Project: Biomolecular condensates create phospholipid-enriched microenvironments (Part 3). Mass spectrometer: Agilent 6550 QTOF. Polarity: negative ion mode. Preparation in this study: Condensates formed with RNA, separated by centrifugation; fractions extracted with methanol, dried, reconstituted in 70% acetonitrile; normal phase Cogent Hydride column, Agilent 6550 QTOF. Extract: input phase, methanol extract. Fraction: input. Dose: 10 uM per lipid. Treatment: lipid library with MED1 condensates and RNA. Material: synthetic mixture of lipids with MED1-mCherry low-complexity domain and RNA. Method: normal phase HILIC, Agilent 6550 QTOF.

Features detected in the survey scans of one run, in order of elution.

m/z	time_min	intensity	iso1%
441.008	8.89	8.9e3	-
461.016	8.89	8.2e3	-
171.102	8.91	2.1e4	-
227.039	8.91	1.8e4	-
370.019	8.91	1.2e4	-
236.004	8.91	1.1e4	-
250.146	8.91	1.1e4	-
156.029	8.91	1.1e4	-
409.001	8.91	1.0e4	-
423.012	8.91	9.8e3	-
976.431	8.91	7.9e3	-
298.023	8.91	7.5e3	-
265.011	8.91	7.3e3	-
486.713	8.92	3.0e4	55
487.712	8.92	2.1e4	58
275.044	8.92	1.8e4	-
173.047	8.92	1.7e4	-
226.993	8.92	1.5e4	-
488.712	8.92	1.4e4	-
974.432	8.92	1.0e4	-
218.990	8.92	9.2e3	-
439.017	8.92	9.1e3	-
206.018	8.92	9.0e3	-
252.133	8.92	8.6e3	-
197.019	8.92	8.6e3	-
281.248	8.92	8.3e3	-
489.020	8.92	8.1e3	-
139.999	8.92	7.7e3	-
269.000	8.92	7.6e3	-
383.016	8.92	6.8e3	-
445.009	8.92	5.8e3	-
60.017	8.94	4.3e4	-
156.004	8.94	2.2e4	-
301.031	8.94	1.8e4	-
210.006	8.94	1.5e4	-
140.988	8.94	7.9e3	-
421.013	8.94	7.8e3	-
290.013	8.94	7.6e3	-
444.021	8.94	7.3e3	-
634.062	8.94	7.3e3	-
422.017	8.94	6.3e3	-
616.060	8.96	1.9e4	-
177.994	8.96	1.9e4	-
339.196	8.96	1.4e4	-
143.074	8.96	1.3e4	-
350.011	8.96	1.1e4	-
323.070	8.96	1.0e4	-
980.019	8.96	9.8e3	-
305.008	8.96	9.2e3	-
431.014	8.96	8.9e3	-
473.013	8.96	8.4e3	-
273.009	8.96	8.0e3	-
196.030	8.96	8.0e3	-
127.002	8.96	7.6e3	-
364.016	8.96	7.2e3	-
115.040	8.96	6.9e3	-
374.981	8.97	3.5e4	-
157.123	8.97	3.1e4	-
710.998	8.97	2.8e4	36
707.003	8.97	2.7e4	34
548.945	8.97	1.9e4	-
378.982	8.97	1.6e4	-
645.082	8.97	1.5e4	-
728.989	8.97	1.2e4	-
131.945	8.97	1.1e4	-
730.986	8.97	1.1e4	-
732.983	8.97	9.9e3	-
282.029	8.97	9.0e3	-
368.016	8.97	8.6e3	-
137.999	8.97	7.8e3	-
175.995	8.99	4.2e4	-
376.982	8.99	2.4e4	-
266.931	8.99	1.9e4	-
550.942	8.99	1.3e4	-
434.862	8.99	1.2e4	-
508.046	8.99	1.1e4	-
250.004	8.99	1.0e4	-
552.944	8.99	9.9e3	-
647.070	8.99	9.5e3	-
649.071	8.99	9.1e3	-
270.252	8.99	9.0e3	-
314.927	8.99	8.9e3	-
618.059	8.99	8.8e3	-
207.004	8.99	7.4e3	-
88.004	8.99	6.3e3	-
176.995	9.01	3.3e4	21
225.011	9.01	1.2e4	-
205.160	9.01	1.0e4	-
365.012	9.01	8.5e3	-
378.005	9.01	7.1e3	-
278.915	9.01	6.7e3	-
425.019	9.01	6.7e3	-
499.018	9.01	6.7e3	-
402.017	9.01	6.4e3	-
407.019	9.01	6.3e3	-
367.012	9.02	2.6e4	-
254.912	9.02	2.6e4	-
234.996	9.02	1.9e4	-
182.989	9.02	1.7e4	-
196.905	9.02	1.5e4	-
